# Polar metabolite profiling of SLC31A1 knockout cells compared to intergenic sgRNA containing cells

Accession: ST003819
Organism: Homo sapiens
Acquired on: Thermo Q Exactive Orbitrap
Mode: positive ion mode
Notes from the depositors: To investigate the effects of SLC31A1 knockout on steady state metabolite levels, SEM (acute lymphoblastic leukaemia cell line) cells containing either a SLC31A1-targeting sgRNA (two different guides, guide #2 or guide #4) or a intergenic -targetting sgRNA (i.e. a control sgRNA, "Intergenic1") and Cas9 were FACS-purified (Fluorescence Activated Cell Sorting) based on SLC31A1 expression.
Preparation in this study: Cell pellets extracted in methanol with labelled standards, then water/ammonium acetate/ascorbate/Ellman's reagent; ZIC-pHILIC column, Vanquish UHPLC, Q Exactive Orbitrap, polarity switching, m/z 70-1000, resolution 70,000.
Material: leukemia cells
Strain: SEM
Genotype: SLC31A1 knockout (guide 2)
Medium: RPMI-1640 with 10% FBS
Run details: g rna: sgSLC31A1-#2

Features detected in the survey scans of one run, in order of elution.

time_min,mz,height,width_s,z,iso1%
7.65,231.189,1.5e5,12,-,-
7.65,236.072,1.4e5,24,-,-
7.65,223.108,1.4e5,12,-,-
7.65,114.072,1.4e5,12,-,-
7.65,217.107,1.2e5,19,-,-
7.67,122.081,8.0e5,10,-,-
7.67,129.064,7.0e5,10,-,-
7.67,124.085,4.3e5,10,-,-
7.67,194.113,2.9e5,10,-,-
7.67,344.133,2.5e5,14,-,-
7.67,150.998,2.3e5,13,-,-
7.67,98.078,1.9e5,12,-,-
7.67,91.054,1.7e5,13,-,-
7.67,125.107,1.5e5,103,-,-
7.67,243.097,1.2e5,45,-,-
7.67,290.087,1.0e5,27,-,-
7.67,326.123,1.0e5,16,-,-
7.67,416.001,9.5e4,48,-,-
7.69,233.135,3.2e5,13,-,-
7.69,160.097,3.0e5,17,-,-
7.69,127.089,1.7e5,12,-,-
7.69,533.982,1.6e5,14,-,-
7.69,254.971,1.4e5,9,-,-
7.69,178.050,1.3e5,14,-,-
7.69,192.179,1.2e5,12,-,-
7.69,126.103,1.2e5,16,-,-
7.69,145.986,1.0e5,36,-,-
7.69,343.233,1.0e5,12,-,-
7.69,100.112,9.7e4,19,-,-
7.69,111.081,9.6e4,10,-,-
7.70,465.156,3.2e5,10,-,-
7.70,142.086,2.5e5,23,-,-
7.70,189.075,1.3e5,13,-,-
7.70,192.096,1.2e5,10,-,-
7.70,211.071,9.6e4,22,-,-
7.72,146.081,4.0e5,15,-,-
7.72,188.092,3.4e5,14,-,-
7.72,193.061,3.1e5,14,-,-
7.72,295.057,2.4e5,61,-,-
7.72,190.084,2.2e5,13,-,-
7.74,125.071,5.4e5,65,-,-
7.74,124.063,1.9e5,13,-,-
7.74,172.074,1.0e5,7,-,-
7.76,274.055,4.5e5,13,-,-
7.76,267.064,2.1e5,9,-,-
7.76,136.062,1.8e5,12,-,-
7.76,291.082,1.6e5,12,-,-
7.76,455.129,1.5e5,9,-,-
7.76,400.174,1.2e5,7,-,-
7.76,115.050,1.1e5,9,-,-
7.76,195.088,1.0e5,81,-,-
7.78,377.118,2.1e5,10,-,-
7.78,312.011,1.8e5,12,-,-
7.78,256.045,1.7e5,10,-,-
7.78,391.127,1.5e5,64,-,-
7.78,121.028,1.5e5,20,-,-
7.78,133.061,1.4e5,14,-,-
7.78,225.087,1.3e5,19,-,-
7.78,393.113,1.2e5,8,-,-
7.78,137.071,1.2e5,35,-,-
7.78,189.156,1.0e5,10,-,-
7.80,201.039,3.3e5,15,-,-
7.80,294.081,3.2e5,19,-,-
7.80,347.096,2.0e5,13,-,-
7.80,310.049,1.4e5,64,-,-
7.80,195.121,1.2e5,58,-,-
7.82,233.113,7.0e5,21,-,-
7.82,296.037,4.7e5,13,-,-
7.82,142.134,3.3e5,58,-,-
7.82,285.108,1.4e5,32,-,-
7.82,212.078,1.3e5,26,-,-
7.82,405.199,1.2e5,44,-,-
7.82,228.086,1.1e5,34,-,-
7.84,299.037,2.2e5,14,-,-
7.84,161.092,1.9e5,19,-,-
7.84,315.011,1.6e5,12,-,-
7.84,265.031,1.2e5,10,-,-
7.84,230.027,1.1e5,29,-,-
7.84,252.159,9.9e4,38,-,-
7.86,261.108,3.1e5,19,-,-
7.86,145.061,1.7e5,19,-,-
7.88,201.051,2.7e5,14,-,-
7.88,129.139,2.3e5,43,-,-
7.88,278.086,1.9e5,14,-,-
7.88,257.027,1.4e5,10,-,-
7.88,235.128,1.2e5,12,-,-
7.88,205.028,1.1e5,10,-,-
7.90,160.133,2.5e5,10,-,-
7.90,264.098,1.5e5,9,-,-
7.92,230.113,2.1e5,15,-,-
7.92,268.081,1.6e5,16,-,-
7.92,226.180,1.2e5,170,-,-
7.92,258.109,1.1e5,10,-,-
7.92,342.202,1.1e5,43,-,-
7.92,267.119,1.0e5,10,-,-
7.94,136.062,1.7e5,8,-,-
7.94,156.074,1.7e5,8,-,-
7.94,226.050,1.7e5,13,-,-
7.94,177.066,1.1e5,14,-,-
7.94,631.050,1.1e5,39,-,-
